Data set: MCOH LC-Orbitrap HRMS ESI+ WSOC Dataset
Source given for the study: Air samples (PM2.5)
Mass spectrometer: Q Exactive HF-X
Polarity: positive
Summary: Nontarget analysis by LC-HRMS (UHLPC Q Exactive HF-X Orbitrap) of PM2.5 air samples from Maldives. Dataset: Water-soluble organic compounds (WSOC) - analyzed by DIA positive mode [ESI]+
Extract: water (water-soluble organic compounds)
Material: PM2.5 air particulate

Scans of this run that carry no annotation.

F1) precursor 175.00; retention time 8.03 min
       mz       int
  91.0594       100
  93.0741        99
  95.0534        87
  62.9292        84
  79.0590        84
 138.9927        80
  65.0387        79
  97.0681        69
 120.0808        65
 118.0862        61
  81.0772        61
  63.9287        60
  55.0545        54
  67.0543        52
  53.0389        52
 109.0648        52
 121.0647        52
  51.0233        52
  98.0997        51
  64.9273        44
  59.0494        43
 105.0711        43

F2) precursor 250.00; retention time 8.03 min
       mz       int
  59.0606       100
  91.0594        17
  65.0387        13
  95.0534        12
  53.0389        10
  89.0657        10
  79.0590         9
 115.0542         9
 105.0459         7
  93.0615         6
  93.0741         6
  55.0545         6
  67.0543         5
  55.0181         5
 149.0597         5
  77.0409         5
 167.0702         5
  72.0444         5
  85.0827         5
 117.1022         5
 121.0647         5
  81.0772         5

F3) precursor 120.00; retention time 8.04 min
       mz       int
  60.0446       100
  55.0545        33
  58.0654        28
  59.0732        20
 118.0862        18
  91.0594        17
  67.0543        14
  79.0590        13
  96.0487        12
  95.0534        11
 100.0790        11
  53.0389        10
  65.0387         9
 101.1096         9
  62.9292         7
  81.0772         7
 110.0600         7
 105.0459         6
  56.0497         6
  63.9287         6
  83.0930         6
  82.0599         6

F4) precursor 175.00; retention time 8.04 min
       mz       int
  93.0741       100
  91.0594        91
  79.0590        85
  65.0387        76
  95.0534        75
  62.9292        75
 138.9927        75
  97.0681        66
  81.0772        64
 120.0808        61
  63.9287        56
 118.0862        52
  55.0545        51
 109.0648        51
  53.0389        50
 121.0648        50
  67.0543        47
  95.0898        46
  51.0233        45
 148.0757        45
  59.0494        44
  98.0997        43

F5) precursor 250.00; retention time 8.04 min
       mz       int
  59.0606       100
  91.0594        17
  65.0387        12
  95.0534        11
  89.0658        10
  53.0389        10
  79.0590         9
 115.0542         8
 105.0460         6
  93.0741         6
  67.0543         6
 167.0702         6
 149.0597         6
  77.0409         5
  93.0615         5
  55.0181         5
  55.0545         5
  72.0444         5
  58.0654         5
  85.0828         5
 121.0648         5
  81.0772         5

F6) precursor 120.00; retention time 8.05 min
       mz       int
  60.0446       100
  55.0545        30
  58.0653        28
  59.0732        19
  91.0593        14
 118.0862        14
  67.0543        13
  79.0590        12
 100.0790        11
  95.0534        10
  65.0387        10
  53.0389         9
  96.0487         9
  62.9292         7
  81.0772         6
 101.1096         6
  56.0497         6
 110.0600         6
  82.0599         6
  58.0289         6
  83.0930         5
  55.0181         5

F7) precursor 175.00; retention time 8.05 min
       mz       int
 138.9926       100
  62.9292        79
  91.0593        70
  79.0590        65
  93.0741        65
  65.0387        62
  95.0534        56
  97.0681        50
  81.0772        48
 120.0807        43
  53.0389        42
  63.9287        41
 140.9908        41
 118.0862        41
  55.0545        39
  51.0233        38
  67.0543        36
  64.9274        35
 121.0647        35
  59.0494        34
 109.0648        33
  95.0898        32

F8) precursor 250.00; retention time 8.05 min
       mz       int
  59.0606       100
  91.0593        17
  65.0387        13
  95.0534        12
  53.0389        10
  79.0590        10
  89.0657        10
 115.0541         8
 105.0459         7
  93.0741         6
  77.0409         5
  67.0543         5
  93.0615         5
  55.0181         5
  55.0545         5
  85.0827         5
 149.0597         5
 121.0647         5
  80.0543         5
 167.0702         5
  81.0772         5
  72.0444         5

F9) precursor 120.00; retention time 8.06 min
       mz       int
  60.0446       100
  55.0545        30
  58.0653        30
  59.0732        22
 118.0862        17
  91.0593        16
  67.0543        14
  79.0590        12
  96.0487        11
 100.0790        11
  65.0387        10
  95.0534        10
  53.0389         8
  62.9292         8
  81.0772         8
 101.1096         7
 110.0600         7
  56.0497         6
  58.0290         6
 105.0459         6
  82.0599         6
  83.0930         6

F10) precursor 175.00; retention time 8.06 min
       mz       int
  91.0593       100
 138.9926        96
  93.0741        95
  79.0590        89
  62.9292        82
  95.0534        81
  65.0387        81
  97.0681        73
 118.0862        68
  81.0772        68
 120.0808        61
  63.9287        59
  67.0543        56
  53.0389        56
 109.0648        54
  55.0545        52
  95.0898        49
 121.0648        49
 105.0710        47
  51.0233        47
  98.0997        46
 148.0757        45

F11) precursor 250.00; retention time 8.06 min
       mz       int
  59.0606       100
  91.0594        17
  65.0387        12
  95.0534        12
  53.0389         9
  79.0590         9
  89.0657         8
 115.0542         8
 105.0459         7
  93.0741         6
  77.0409         6
  55.0545         5
  67.0543         5
  55.0181         5
 149.0597         5
  99.0474         5
  93.0615         5
  81.0772         5
 121.0648         5
  51.0233         4
  80.0543         4
 167.0702         4

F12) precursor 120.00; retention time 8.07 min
       mz       int
  60.0446       100
  58.0654        29
  55.0545        29
  59.0732        19
  91.0594        18
 118.0862        17
  79.0590        13
  67.0543        12
 100.0790        12
  95.0534        12
  65.0387        10
  96.0487        10
  53.0389         9
  81.0772         7
 101.1096         7
  62.9292         6
 110.0600         6
  82.0600         6
  58.0290         6
  83.0930         6
  63.9287         6
 105.0459         6

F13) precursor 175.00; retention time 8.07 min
       mz       int
  91.0594       100
  62.9292        97
  79.0590        96
  93.0741        94
 138.9927        88
  65.0387        82
  97.0681        79
  95.0534        75
  81.0772        72
 118.0862        61
 109.0648        60
  53.0389        59
 120.0808        59
  63.9287        58
  67.0543        56
  55.0545        52
  51.0233        51
 123.0804        49
 121.0648        45
  64.9274        45
 148.0868        45
  95.0898        45

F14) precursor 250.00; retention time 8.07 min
       mz       int
  59.0606       100
  91.0594        15
  65.0387        11
  95.0534        11
  79.0590         9
  89.0657         9
  53.0389         8
 115.0542         8
 105.0459         6
  93.0741         6
 167.0702         5
 149.0597         5
  77.0409         5
  99.0474         5
  55.0545         5
  55.0181         5
  67.0543         5
 121.0648         5
  81.0772         4
 153.0546         4
  93.0615         4
  58.0654         4

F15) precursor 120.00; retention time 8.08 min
       mz       int
  60.0446       100
  58.0654        32
  55.0545        30
  59.0732        21
  91.0594        18
 118.0862        17
  67.0543        14
  79.0590        13
  62.9292        11
  95.0534        11
  65.0387        10
  53.0389        10
  96.0487         9
 100.0790         9
 101.1096         8
 110.0600         7
  81.0772         7
  56.0497         7
  82.0600         7
 105.0459         6
  94.0693         6
  83.0930         5

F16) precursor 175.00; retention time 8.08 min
       mz       int
 138.9927       100
  91.0594        88
  93.0741        86
  79.0590        78
  62.9292        73
  65.0387        71
  95.0534        71
  81.0772        66
  97.0681        62
 109.0648        58
 118.0862        56
  63.9287        55
 120.0808        50
  67.0543        50
  53.0389        48
  95.0898        48
 123.0804        46
 148.0868        45
  51.0233        44
  55.0545        44
 140.9908        44
 121.0648        43

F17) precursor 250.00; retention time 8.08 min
       mz       int
  59.0606       100
  91.0594        15
  65.0387        12
  95.0534        11
  53.0389         9
  79.0590         9
  89.0657         8
 115.0542         7
 105.0460         6
  93.0741         6
  77.0409         5
 149.0597         5
  99.0474         5
  55.0545         5
 167.0703         5
  55.0181         5
 121.0648         5
  67.0544         5
  81.0772         4
  51.0233         4

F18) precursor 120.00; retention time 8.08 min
       mz       int
  60.0446       100
  58.0654        30
  55.0545        30
  59.0732        21
  91.0594        19
 118.0862        17
  67.0543        15
  79.0590        14
  95.0534        12
 100.0790        12
  65.0387        10
  96.0487        10
  53.0389        10
 101.1096         9
 110.0600         8
  82.0600         8
  62.9292         8
  81.0772         7
  56.0497         6
  93.0741         6
 105.0459         5
  83.0930         5

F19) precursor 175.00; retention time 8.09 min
       mz       int
  91.0594       100
  93.0741        95
  79.0590        88
  65.0387        84
  95.0534        81
 138.9926        77
  81.0772        75
  97.0681        71
  62.9292        66
  63.9287        59
 148.0868        59
 109.0648        58
  53.0389        57
 118.0862        57
  67.0543        56
 123.0804        55
  51.0233        53
 121.0648        53
 120.0807        51
  55.0545        51
  95.0898        50
 105.0710        48

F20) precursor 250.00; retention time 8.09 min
       mz       int
  59.0606       100
  91.0594        17
  65.0387        13
  95.0534        12
  53.0389        10
  79.0590        10
 115.0542         7
  89.0658         7
 105.0459         6
  93.0741         6
  77.0409         6
  55.0181         6
  55.0545         5
  99.0474         5
  67.0543         5
 149.0597         5
 167.0702         5
 109.0648         4
  81.0772         4
 121.0648         4
  51.0233         4
  89.0446         4

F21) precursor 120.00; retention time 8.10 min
       mz       int
  60.0446       100
  58.0654        29
  55.0545        29
  59.0732        21
  91.0593        18
 118.0862        17
  67.0543        15
  79.0590        13
  95.0534        11
 100.0790        11
  65.0387        10
  96.0487        10
 110.0600         9
  53.0389         8
  81.0772         8
  62.9292         7
 101.1096         7
 105.0459         6
  82.0599         6
  58.0290         6
  93.0741         6
  56.0497         5

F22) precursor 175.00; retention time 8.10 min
       mz       int
  91.0594       100
  93.0741        88
  79.0590        86
  65.0387        79
  95.0534        78
  62.9292        77
  81.0772        74
 138.9927        69
 148.0869        64
  97.0681        62
  63.9287        61
 118.0862        58
 109.0648        56
  55.0545        56
  53.0389        55
  67.0543        54
 120.0808        53
 107.0867        51
  51.0233        51
 123.0804        47
 105.0711        46
 121.0648        44

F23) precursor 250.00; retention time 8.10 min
       mz       int
  59.0606       100
  91.0594        15
  65.0387        11
  95.0534        10
  53.0389         9
  79.0590         8
 115.0542         8
  89.0658         7
 105.0460         7
  99.0474         6
  93.0741         6
  77.0409         5
 149.0598         5
 167.0703         5
  67.0543         5
  55.0181         5
  55.0545         5
 121.0648         5
  81.0772         5
 153.0546         4

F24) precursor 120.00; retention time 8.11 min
       mz       int
  60.0446       100
  58.0654        30
  55.0545        28
  59.0732        20
  91.0594        18
 118.0862        16
  67.0543        15
  79.0590        13
 100.0790        13
  95.0534        11
  65.0387        11
 110.0600        11
  53.0389        10
  96.0487        10
  62.9292         7
 101.1096         7
  81.0772         7
 105.0459         6
  58.0290         6
  82.0599         6
  56.0497         6
  80.0543         6

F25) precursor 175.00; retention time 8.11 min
       mz       int
  91.0594       100
  79.0590        91
  93.0741        86
 138.9927        81
  65.0387        80
  95.0534        74
  81.0772        70
 148.0868        64
  97.0681        61
 109.0648        59
  67.0543        58
  63.9287        57
 123.0804        56
 107.0867        55
 118.0862        52
  53.0389        52
  55.0545        51
  51.0233        50
  62.9292        49
  95.0898        46
 120.0808        44
 105.0711        43

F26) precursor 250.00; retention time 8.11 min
       mz       int
  59.0606       100
  91.0594        17
  65.0387        12
  95.0534        11
  79.0590        10
  53.0389         9
 115.0542         8
 105.0460         7
  99.0474         7
  89.0657         6
  93.0741         6
  77.0409         5
 149.0598         5
  67.0543         5
  55.0545         5
  55.0181         5
 167.0703         5
 128.0621         5
 121.0648         5
  81.0772         5
 109.0648         4
 153.0546         4

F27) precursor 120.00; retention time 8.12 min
       mz       int
  60.0446       100
  58.0654        31
  55.0545        26
  59.0732        19
  91.0594        17
 118.0862        15
  67.0543        14
  79.0590        13
  95.0534        11
 110.0600        10
  65.0387        10
 100.0790        10
  53.0389         9
  96.0487         8
  81.0772         7
  62.9292         6
 105.0459         6
  56.0497         6
 101.1096         6
  50.0155         5
  51.0233         5
  82.0599         5

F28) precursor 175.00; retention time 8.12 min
       mz       int
 138.9926       100
  62.9292        93
  91.0594        90
  79.0590        87
 148.0868        77
  93.0741        73
  81.0772        73
  95.0534        71
  65.0387        71
 109.0648        61
  67.0543        54
  97.0680        53
 118.0861        53
 107.0867        52
  63.9287        52
 123.0804        50
  51.0233        49
  53.0389        48
  55.0545        47
 140.9908        45
 120.0808        45
  95.0898        42

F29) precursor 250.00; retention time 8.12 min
       mz       int
  59.0606       100
  91.0594        14
  65.0387        11
  95.0534        11
  53.0389         8
  79.0590         8
  99.0474         6
 115.0542         6
 105.0459         6
  89.0657         5
  93.0741         5
  77.0409         5
  55.0545         5
  67.0543         5
 149.0597         5
  55.0181         5
  81.0772         4
 109.0648         4

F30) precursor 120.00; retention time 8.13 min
       mz       int
  60.0446       100
  58.0653        29
  55.0545        27
  59.0731        22
 118.0862        17
  91.0593        17
  67.0543        16
  79.0590        15
 100.0790        12
 110.0600        12
  95.0534        12
  65.0387        11
  53.0389        10
  96.0487         8
  81.0772         8
 105.0459         7
  62.9292         7
  82.0599         7
 101.1096         7
  56.0497         6
  58.0289         6
  55.0181         6
